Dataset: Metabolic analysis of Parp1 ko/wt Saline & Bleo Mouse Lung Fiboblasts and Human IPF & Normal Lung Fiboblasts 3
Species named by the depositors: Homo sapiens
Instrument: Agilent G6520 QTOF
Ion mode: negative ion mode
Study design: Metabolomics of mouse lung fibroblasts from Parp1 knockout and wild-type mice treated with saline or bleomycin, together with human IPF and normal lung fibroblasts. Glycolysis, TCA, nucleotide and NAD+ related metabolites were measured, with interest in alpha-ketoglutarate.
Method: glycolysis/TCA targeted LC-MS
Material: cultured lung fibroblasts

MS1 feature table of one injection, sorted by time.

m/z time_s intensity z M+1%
116.071 463 9.6e2 - -
298.997 463 9.0e2 - -
317.206 463 8.7e2 - -
271.210 464 1.9e3 - -
481.963 464 1.2e3 - -
174.991 464 1.2e3 - -
151.047 464 1.1e3 - -
305.019 464 1.0e3 - -
968.999 464 9.2e2 - -
469.943 464 8.9e2 - -
828.987 464 8.2e2 - -
409.178 465 9.9e2 - -
189.127 466 1.9e3 - -
130.084 466 1.9e3 - -
233.119 467 2.4e3 - -
171.136 468 2.7e3 - -
850.557 468 8.2e2 1 62
223.025 468 7.6e2 - -
316.197 469 2.9e3 - -
595.286 469 1.1e3 1 37
239.062 469 1.1e3 - -
196.076 469 9.1e2 - -
747.502 469 8.4e2 - -
1008.006 470 1.3e3 - -
335.219 470 9.0e2 - -
149.988 470 8.0e2 - -
271.085 470 7.9e2 - -
856.519 471 9.3e2 1 56
866.588 472 3.0e3 - -
830.495 472 9.6e2 - -
498.285 472 8.5e2 - -
796.542 473 1.1e3 - -
269.243 474 1.2e3 - -
152.935 474 1.0e3 - -
573.291 474 8.5e2 - -
850.552 475 9.8e2 - -
824.544 476 2.0e3 1 62
867.593 476 1.5e3 - -
176.988 476 1.2e3 - -
183.007 476 1.2e3 - -
199.166 476 1.0e3 - -
600.318 476 7.6e2 - -
868.602 477 1.5e3 1 51
223.022 477 1.3e3 - -
311.166 477 1.3e3 1 22
239.063 477 1.0e3 - -
724.494 477 7.9e2 - -
183.011 477 7.7e2 - -
822.531 478 1.8e3 - -
780.021 478 1.0e3 - -
349.201 479 2.5e3 1 21
354.234 479 1.6e3 - -
317.209 479 8.7e2 - -
299.001 480 9.8e2 - -
794.531 480 9.4e2 1 56
845.608 480 9.2e2 - -
187.096 480 8.6e2 - -
165.045 480 7.6e2 - -
820.517 481 1.5e3 1 61
235.176 481 1.1e3 - -
870.620 481 1.1e3 - -
823.532 481 9.2e2 - -
797.522 483 1.1e3 - -
723.498 483 1.0e3 - -
171.102 484 3.4e3 - -
209.069 484 8.5e2 - -
512.269 484 7.9e2 - -
350.203 484 7.7e2 - -
299.004 485 8.4e2 - -
725.515 485 7.8e2 1 53
357.930 486 8.6e2 - -
796.521 487 1.9e3 - -
798.531 487 1.0e3 1 47
271.086 487 8.8e2 - -
391.210 487 7.9e2 - -
1008.003 488 1.4e3 - -
116.074 488 9.3e2 - -
248.080 489 1.6e3 2 38
800.543 489 1.2e3 1 42
817.577 490 2.8e3 - -
176.989 491 1.0e3 - -
265.144 491 8.2e2 - -
237.091 492 1.5e3 - -
172.099 492 1.5e3 - -
780.475 492 1.1e3 1 44
248.076 493 1.5e3 - -
818.579 493 9.0e2 - -
139.984 494 8.5e2 - -
775.535 495 1.9e3 - -
235.179 495 1.2e3 - -
701.507 495 1.1e3 1 46
848.543 495 1.1e3 - -
279.231 495 1.1e3 - -
796.519 495 1.0e3 - -
393.769 495 8.8e2 - -
220.118 495 8.7e2 - -
426.200 495 8.4e2 - -
121.034 496 1.2e3 - -
385.248 496 1.1e3 - -
772.521 496 9.6e2 - -
242.219 496 9.4e2 - -
293.178 496 8.9e2 - -
149.059 497 1.1e3 - -
780.483 497 9.7e2 - -
792.551 497 8.8e2 - -
325.029 498 2.4e3 - -
421.217 498 1.3e3 - -
464.162 498 1.2e3 - -
306.045 498 9.3e2 - -
208.071 499 1.7e3 - -
560.151 499 1.3e3 - -
744.511 499 1.0e3 1 53
715.968 499 9.7e2 - -
826.548 499 8.3e2 - -
157.085 500 1.1e3 - -
150.933 500 9.9e2 - -
744.518 500 8.8e2 1 63
426.195 500 7.6e2 - -
428.173 501 7.9e2 - -
341.000 502 8.5e2 - -
1036.070 502 8.3e2 - -
249.039 502 8.0e2 - -
305.249 502 7.7e2 - -
282.249 502 7.7e2 - -
419.221 503 3.2e3 1 27
524.175 503 2.4e3 - -
131.071 503 2.3e3 - -
746.509 503 1.2e3 1 59
209.071 503 9.6e2 - -
242.213 504 1.0e3 - -
187.098 504 7.9e2 - -
248.079 505 1.3e3 - -
183.005 505 9.5e2 - -
327.028 506 1.2e3 - -
771.238 506 9.9e2 - -
289.055 507 1.2e3 - -
176.988 508 1.2e3 - -
693.970 508 1.1e3 - -
638.252 508 8.4e2 - -
715.972 509 8.7e2 - -
428.177 509 8.0e2 - -
340.995 510 8.9e2 - -
183.006 510 8.6e2 - -
149.055 510 8.5e2 - -
301.217 510 7.6e2 - -
381.254 511 1.5e3 - -
746.510 511 8.1e2 - -
462.174 513 1.8e3 - -
269.241 513 1.2e3 - -
299.002 513 1.1e3 - -
265.147 514 9.9e2 - -
442.126 514 9.1e2 - -
313.218 514 9.0e2 - -
557.133 515 2.1e3 - -
157.084 516 1.1e3 - -
387.195 516 8.6e2 - -
603.953 516 7.6e2 - -
304.052 517 3.1e3 - -
406.149 517 1.6e3 - -
736.498 517 9.7e2 - -
135.137 517 7.8e2 - -
341.000 517 7.6e2 - -
803.562 518 1.2e3 1 42
143.069 518 9.6e2 - -
271.085 518 7.8e2 - -
151.044 518 7.7e2 - -
325.030 519 3.4e3 - -
482.118 519 2.4e3 - -
222.136 519 1.2e3 - -
223.025 519 9.0e2 - -
306.049 520 1.2e3 - -
381.252 520 1.0e3 - -
181.004 521 7.8e2 - -
999.015 521 7.6e2 - -
802.558 522 2.4e3 - -
129.091 522 1.1e3 - -
340.997 522 9.8e2 - -
138.019 522 9.6e2 - -
177.041 524 1.2e3 - -
369.227 525 2.0e3 1 30
706.465 525 1.1e3 - -
303.229 525 9.6e2 - -
271.222 525 8.1e2 - -
129.088 526 1.1e3 - -
184.097 526 9.5e2 - -
318.095 527 7.9e2 - -
157.087 527 7.8e2 - -
192.066 528 2.3e3 - -
469.942 530 8.0e2 - -
261.058 532 2.2e3 - -
383.119 532 7.6e2 - -
172.957 533 2.5e3 - -
249.034 533 2.1e3 - -
407.205 533 8.2e2 - -
222.132 534 1.0e3 - -
174.988 534 9.0e2 - -
145.092 534 7.8e2 - -
180.188 535 8.1e2 - -
541.135 536 3.0e3 1 26
163.040 536 1.2e3 - -
248.073 536 1.1e3 - -
391.278 536 9.6e2 - -
419.225 536 9.0e2 - -
171.136 537 1.8e3 - -
540.140 537 1.8e3 - -
159.075 537 9.1e2 - -
387.193 538 1.2e3 - -
154.946 539 1.5e3 - -
265.147 539 1.1e3 - -
117.055 540 2.8e3 - -
391.207 540 1.8e3 - -
188.103 540 1.1e3 - -
158.081 541 1.3e3 - -
715.971 541 8.5e2 - -
379.218 542 9.6e2 - -
390.210 543 1.4e3 - -
845.605 543 8.4e2 - -
381.109 544 2.7e3 - -
311.168 544 2.0e3 - -
181.966 544 1.2e3 - -
297.151 544 9.6e2 - -
159.078 544 8.7e2 - -
299.001 545 1.1e3 - -
325.016 545 1.0e3 - -
379.213 545 1.0e3 - -
392.087 546 2.5e3 - -
433.155 547 1.3e3 - -
408.149 547 1.2e3 - -
435.157 547 9.7e2 - -
286.101 547 9.4e2 - -
352.120 548 2.3e3 - -
273.003 548 9.3e2 - -
468.101 548 8.7e2 - -
348.996 549 1.2e3 - -
631.150 549 9.1e2 - -
221.025 549 8.6e2 - -
272.004 549 8.6e2 - -
357.930 549 7.9e2 - -
602.150 550 2.0e3 1 29
265.145 550 1.3e3 - -
1062.017 551 1.3e3 - -
116.071 552 8.7e2 - -
410.130 552 8.0e2 - -
852.177 554 9.3e2 - -
897.061 556 9.9e2 - -
727.161 556 8.8e2 - -
977.195 557 8.9e2 - -
171.137 558 2.0e3 - -
121.031 558 1.8e3 - -
193.053 558 1.5e3 - -
408.146 558 8.0e2 - -
127.008 562 2.2e3 - -
223.021 562 1.1e3 - -
375.037 562 1.1e3 - -
1176.234 562 9.6e2 - -
129.093 562 9.6e2 - -
941.001 562 8.0e2 - -
190.054 563 3.3e3 - -
130.085 563 7.9e2 - -
1126.620 564 2.6e3 2 119
503.044 564 1.8e3 - -
125.110 564 1.1e3 - -
252.022 564 9.3e2 - -
1189.628 565 1.7e3 1 38
376.032 565 1.5e3 - -
995.026 565 1.3e3 - -
1022.081 565 1.0e3 1 99
937.098 565 1.0e3 1 82
1146.106 566 1.3e3 - -
628.059 566 1.1e3 - -
627.063 567 1.4e3 - -
1198.610 567 9.4e2 - -
1135.113 567 7.7e2 2 83
875.590 568 1.0e3 - -
796.021 568 8.0e2 - -
502.049 569 2.5e3 - -
1190.133 569 1.1e3 - -
753.074 570 2.6e3 - -
936.598 570 1.8e3 1 82
1003.209 571 1.7e3 - -
130.089 571 8.4e2 - -
494.241 572 2.0e3 1 34
221.024 572 8.6e2 - -
305.017 572 8.4e2 - -
630.176 573 1.9e3 - -
178.050 573 1.6e3 - -
269.243 573 8.2e2 - -
174.991 575 1.0e3 - -
1021.089 576 1.9e3 - -
807.996 576 1.4e3 - -
242.177 576 8.5e2 - -
1197.620 576 7.6e2 - -
176.041 577 1.3e3 - -
261.062 577 1.1e3 - -
771.060 578 3.1e3 - -
171.102 578 1.1e3 - -
299.000 579 9.4e2 - -
269.245 579 8.1e2 - -
471.104 581 7.7e2 - -
898.071 582 1.2e3 - -
316.113 582 7.7e2 - -
646.045 583 1.3e3 - -
773.056 584 1.2e3 - -
223.019 584 9.2e2 - -
135.031 584 7.8e2 - -
470.102 585 2.4e3 - -
178.046 585 1.9e3 - -
196.027 585 1.0e3 - -
174.993 585 7.8e2 - -
299.103 586 1.2e3 - -
762.527 586 8.2e2 - -
540.139 586 7.6e2 - -
152.002 587 2.2e3 - -
537.002 588 8.6e2 - -
844.606 588 8.5e2 - -
370.230 589 2.0e3 - -
154.945 589 7.6e2 - -
168.015 590 9.5e2 - -
177.038 590 8.1e2 - -
256.235 591 3.1e3 - -
263.058 591 9.3e2 - -
647.156 591 8.2e2 - -
468.103 592 3.1e3 - -
405.203 592 2.2e3 - -
728.995 592 1.1e3 - -
132.085 592 9.6e2 - -
242.078 592 7.6e2 - -
74.024 593 2.0e3 - -
175.085 594 2.5e3 - -
1008.006 594 9.4e2 - -
279.231 594 8.0e2 - -
130.086 595 1.2e3 - -
196.029 595 8.9e2 - -
286.977 596 1.2e3 - -
305.023 596 9.8e2 - -
407.202 596 9.4e2 - -
135.036 596 7.9e2 - -
837.542 598 7.8e2 - -
292.060 599 2.6e3 1 16
313.114 600 1.8e3 - -
227.068 600 7.7e2 - -
790.227 601 1.5e3 1 45
272.997 601 8.2e2 - -
167.040 602 1.2e3 - -
109.040 603 2.4e3 - -
812.543 603 1.1e3 - -
269.245 603 9.6e2 - -
116.072 603 8.6e2 - -
208.071 604 1.2e3 - -
242.175 604 7.9e2 - -
728.990 605 8.7e2 - -
154.944 605 8.4e2 - -
167.043 606 1.3e3 - -
195.033 606 7.8e2 - -
203.020 607 3.0e3 - -
171.099 607 1.1e3 - -
365.135 608 2.4e3 - -
279.231 609 9.9e2 - -
265.146 609 8.5e2 - -
199.170 610 1.3e3 - -
703.182 610 1.0e3 - -
297.096 610 8.2e2 - -
490.149 612 1.0e3 - -
174.990 612 8.7e2 - -
834.527 613 1.1e3 - -
332.061 614 9.0e2 - -
365.134 616 3.4e3 - -
205.018 616 1.1e3 - -
292.063 619 1.8e3 - -
311.166 621 1.3e3 - -
812.536 621 9.2e2 - -
366.139 621 8.4e2 - -
136.891 622 2.0e3 - -
285.099 622 1.5e3 - -
265.144 622 8.5e2 - -
195.035 623 8.2e2 - -
297.144 624 7.7e2 - -
297.100 627 1.3e3 - -
830.954 627 8.5e2 2 75
305.025 627 8.0e2 - -
191.021 627 7.8e2 - -
332.059 628 1.1e3 - -
171.101 628 9.4e2 - -
783.892 628 8.6e2 - -
264.108 629 2.0e3 - -
775.903 630 1.7e3 - -
299.006 630 1.1e3 - -
232.927 630 7.7e2 - -
171.137 631 1.3e3 - -
292.067 631 1.2e3 - -
777.408 631 8.1e2 2 64
896.016 632 3.0e3 - -
394.157 632 1.0e3 - -
245.094 632 9.9e2 - -
242.176 632 9.0e2 - -
135.031 632 8.3e2 - -
293.177 632 7.9e2 - -
776.403 633 1.5e3 2 93
311.168 633 1.2e3 - -
303.055 633 8.9e2 - -
